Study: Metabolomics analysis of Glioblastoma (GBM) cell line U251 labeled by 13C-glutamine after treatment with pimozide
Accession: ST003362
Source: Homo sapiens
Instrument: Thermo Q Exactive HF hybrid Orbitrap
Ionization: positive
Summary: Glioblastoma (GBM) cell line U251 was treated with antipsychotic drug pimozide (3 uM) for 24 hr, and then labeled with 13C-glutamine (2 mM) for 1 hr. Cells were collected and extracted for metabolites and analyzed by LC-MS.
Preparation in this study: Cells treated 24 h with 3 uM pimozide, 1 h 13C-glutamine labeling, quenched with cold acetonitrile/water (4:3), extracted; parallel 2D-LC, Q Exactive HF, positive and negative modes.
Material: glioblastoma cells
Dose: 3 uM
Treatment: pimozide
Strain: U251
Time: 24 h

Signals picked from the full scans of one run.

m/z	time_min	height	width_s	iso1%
183.101	1.61	1.5e5	2	-
134.117	1.61	1.2e6	2	6
341.002	1.61	2.7e5	6	-
333.176	1.61	4.2e5	1	19
246.181	1.61	2.3e5	1	-
359.155	1.61	2.0e5	1	-
212.139	1.61	4.9e5	1	-
363.187	1.61	3.2e5	1	-
164.930	1.61	2.5e5	4	-
186.034	1.61	2.0e5	5	-
92.037	1.61	1.7e5	1	-
322.992	1.61	1.7e5	3	-
165.113	1.61	1.1e6	2	12
229.227	1.61	8.2e5	1	12
249.107	1.61	6.8e5	1	-
88.058	1.61	6.3e5	2	-
191.164	1.61	3.3e5	6	-
276.105	1.61	2.5e5	1	-
203.114	1.61	2.2e5	1	-
176.103	1.61	2.0e5	1	-
250.085	1.61	1.7e5	1	-
151.096	1.61	1.6e5	4	-
160.097	1.62	1.2e6	1	-
254.124	1.62	9.9e5	1	-
532.187	1.62	5.6e5	1	16
201.073	1.62	2.7e5	2	-
88.076	1.62	2.6e5	5	-
278.694	1.62	2.2e5	2	-
271.090	1.62	1.9e5	1	-
545.979	1.62	1.7e5	2	-
101.079	1.62	1.5e5	2	-
554.167	1.62	1.5e5	1	-
96.044	1.62	1.0e6	2	-
249.983	1.62	4.6e5	1	-
77.409	1.62	2.1e5	1	-
156.070	1.62	1.1e6	1	20
292.134	1.62	6.9e5	1	-
560.077	1.62	3.9e5	2	-
88.039	1.62	2.8e5	2	-
104.744	1.62	2.4e5	1	-
106.065	1.62	2.0e5	1	-
207.998	1.62	3.8e5	1	-
152.053	1.62	3.5e5	1	-
139.045	1.62	3.4e5	1	-
94.065	1.62	3.3e5	5	-
339.076	1.62	2.0e5	1	-
122.573	1.62	1.8e5	1	-
140.053	1.63	7.8e5	1	-
156.138	1.63	7.3e5	7	-
200.089	1.63	5.8e5	2	-
293.141	1.63	3.7e5	1	-
77.158	1.63	3.5e5	1	-
60.081	1.63	5.5e5	5	-
606.084	1.63	4.6e5	1	-
102.128	1.63	4.3e5	7	-
523.998	1.63	4.1e5	2	-
86.060	1.63	3.7e5	5	-
178.107	1.63	7.4e5	2	-
215.125	1.63	5.9e5	1	-
144.125	1.63	5.7e5	1	-
87.044	1.63	5.7e5	1	-
257.978	1.63	4.7e5	1	-
80.049	1.63	4.4e5	5	-
83.060	1.63	3.7e5	1	-
190.992	1.63	2.3e5	1	-
217.118	1.63	9.9e5	2	-
196.009	1.63	5.9e5	1	-
273.090	1.63	5.2e5	1	22
129.102	1.63	4.6e5	1	-
110.071	1.63	3.2e5	1	-
276.119	1.63	2.2e5	1	-
216.030	1.64	3.8e5	1	-
201.160	1.64	3.7e5	1	-
472.202	1.64	9.0e5	1	-
282.048	1.64	7.3e5	1	-
299.084	1.64	7.3e5	1	-
73.078	1.64	5.9e5	1	-
218.102	1.64	4.1e5	1	-
196.044	1.64	3.8e5	1	-
370.052	1.64	1.0e6	1	-
135.003	1.64	8.7e5	1	-
158.027	1.64	7.0e5	1	-
442.121	1.64	5.4e5	1	-
205.082	1.64	5.1e5	0	-
347.024	1.64	5.0e5	1	-
198.037	1.64	1.2e6	1	-
250.129	1.64	1.2e6	1	-
675.103	1.64	1.2e6	1	-
263.087	1.64	1.1e6	1	-
282.119	1.64	1.1e6	1	-
364.065	1.64	1.1e6	1	-
542.068	1.64	9.8e5	1	-
262.176	1.64	8.2e5	1	-
325.042	1.64	7.3e5	1	-
300.120	1.64	6.8e5	1	-
269.161	1.64	6.3e5	1	-
246.129	1.64	5.2e5	1	-
144.102	1.64	4.9e5	1	-
134.045	1.65	1.2e6	1	-
484.277	1.65	1.0e6	1	-
